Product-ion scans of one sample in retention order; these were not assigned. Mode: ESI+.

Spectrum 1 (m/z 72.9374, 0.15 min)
72.937 100
57.058 3
56.058 1
55.935 16
55.055 9

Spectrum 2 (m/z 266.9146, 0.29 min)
266.915 76
248.903 3
244.936 4
244.911 2
243.948 2
240.919 3
192.911 2
177.013 2
120.035 2
90.977 2
88.978 100
87.982 11

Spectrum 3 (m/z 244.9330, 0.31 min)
244.933 100
234.952 6
155.870 4
136.904 6
134.020 6
88.978 26
82.005 3

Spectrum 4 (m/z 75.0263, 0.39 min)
75.026 78
72.938 7
65.006 4
62.990 100
58.995 1
58.933 1
58.029 1
57.935 12
56.965 24
56.943 2
55.935 1

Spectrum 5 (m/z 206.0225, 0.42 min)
206.022 11
201.016 2
186.934 1
184.986 26
184.006 3
183.006 100
181.011 2
175.001 2
173.022 11
173.008 2
171.026 1
164.997 1
155.012 3
68.939 1

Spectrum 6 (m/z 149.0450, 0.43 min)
149.045 11
131.975 15
131.930 15
130.967 100
130.029 11
125.961 96
122.019 15
113.964 16
107.951 92
90.948 10
90.903 27
89.940 83
72.937 23
71.930 25

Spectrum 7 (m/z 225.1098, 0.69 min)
225.110 100
134.903 11
82.989 6
69.020 6

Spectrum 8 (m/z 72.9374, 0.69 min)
72.937 100
57.058 4
56.058 1
55.935 17
55.055 11

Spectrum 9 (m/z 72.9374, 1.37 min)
72.937 100
57.058 6
56.058 1
55.935 16
55.055 15

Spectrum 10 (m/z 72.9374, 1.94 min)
72.937 100
57.058 5
56.058 1
55.935 16
55.055 13

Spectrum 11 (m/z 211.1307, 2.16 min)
211.131 100
206.931 32
188.921 80
187.921 16
173.921 6
146.961 8
144.148 7
136.904 7
129.980 8
128.951 32
102.996 7

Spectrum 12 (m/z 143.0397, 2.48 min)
143.040 2
120.024 100
118.968 3
102.970 3
102.013 9
97.008 21
88.023 12
84.960 24
79.018 29
78.997 6
72.937 2
70.013 5
60.987 3
56.965 3

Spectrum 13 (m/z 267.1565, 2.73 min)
267.157 100
248.900 5
244.910 17
216.916 5
136.905 23
101.904 4
82.079 4
81.913 4
67.944 4

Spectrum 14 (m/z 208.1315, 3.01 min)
208.131 21
202.932 1
184.970 2
184.920 4
149.060 7
143.997 24
125.986 16
120.981 4
111.048 1
102.970 16
84.960 100
56.965 1

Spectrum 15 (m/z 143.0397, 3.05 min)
120.024 100
118.968 4
102.970 3
102.013 8
97.008 25
88.023 18
84.960 17
79.018 48
78.997 6
72.938 2
70.013 9
60.987 3
60.958 2
56.965 4

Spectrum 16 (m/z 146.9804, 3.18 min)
146.981 4
142.026 2
130.029 4
130.008 2
128.951 11
124.015 27
123.965 100
123.023 5
122.019 6
119.086 4
105.954 10
97.008 6
72.938 3
64.928 17

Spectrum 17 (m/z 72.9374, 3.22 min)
72.937 100
57.058 8
56.058 2
56.050 1
55.935 16
55.055 21

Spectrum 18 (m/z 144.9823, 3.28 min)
144.982 2
123.023 1
122.019 100
121.966 55
121.027 1
120.024 2
104.009 3
103.956 5
102.970 1
97.008 8
84.960 7
78.997 2
62.930 10
60.987 1

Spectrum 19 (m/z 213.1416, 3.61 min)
213.142 100
197.111 9
195.131 23
179.100 8
173.001 1
149.941 13
147.022 3
145.043 37
131.974 1
131.930 8
131.027 7
129.048 26
113.017 1
90.903 1

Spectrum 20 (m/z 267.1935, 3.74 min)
267.193 100
220.907 8
136.904 12
96.968 5

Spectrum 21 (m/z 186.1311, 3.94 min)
163.988 12
163.115 100
145.105 19
122.964 13
116.997 10
107.086 10
95.016 18
93.037 40
88.022 21
84.960 55
83.086 10
79.021 48
75.026 9
61.011 35

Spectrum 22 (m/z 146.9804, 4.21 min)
146.980 5
142.026 2
128.951 2
124.015 14
123.965 100
123.023 2
122.970 2
122.020 4
121.966 2
119.086 2
105.954 11
97.008 2
91.054 2
64.928 21

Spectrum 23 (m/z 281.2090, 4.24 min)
281.208 100
212.949 5
121.101 6
82.019 5

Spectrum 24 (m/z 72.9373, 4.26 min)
72.937 100
59.522 2
57.058 5
56.058 1
56.050 1
55.935 16
55.055 12

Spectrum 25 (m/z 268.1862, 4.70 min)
250.178 100
180.794 9
175.072 9
123.921 8
95.086 17
68.882 8
56.019 6
50.962 8

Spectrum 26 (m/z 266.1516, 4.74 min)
220.906 97
219.874 100
81.962 90

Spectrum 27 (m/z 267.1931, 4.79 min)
267.193 100
250.178 15
242.823 4
220.906 5
220.885 6

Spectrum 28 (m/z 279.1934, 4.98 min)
279.193 100
259.989 2
256.882 3
219.057 3
198.903 2
149.023 3
135.180 2
84.960 3
60.973 2
55.950 2

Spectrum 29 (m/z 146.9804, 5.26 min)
146.980 4
133.960 1
124.015 7
123.965 100
122.970 2
122.019 1
121.966 3
105.954 11
82.938 1
64.928 21

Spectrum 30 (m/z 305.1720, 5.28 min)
305.173 100
264.873 3
258.883 4
230.888 2
191.176 2
186.035 3
179.780 2
127.924 3
95.953 2
84.960 3
57.071 2

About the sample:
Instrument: Q Exactive
Preparation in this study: Sigma standard mixtures with sulfadimethoxine as internal standard; C18 reversed-phase UHPLC on Thermo Q Exactive, LC-MS/MS, 5 µL injection.
Sample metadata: method: C18 reversed-phase UHPLC, Q Exactive, LC-MS/MS; material: Sigma chemical standard mixture; run type: standard
Title: ONR - Primary - Standards
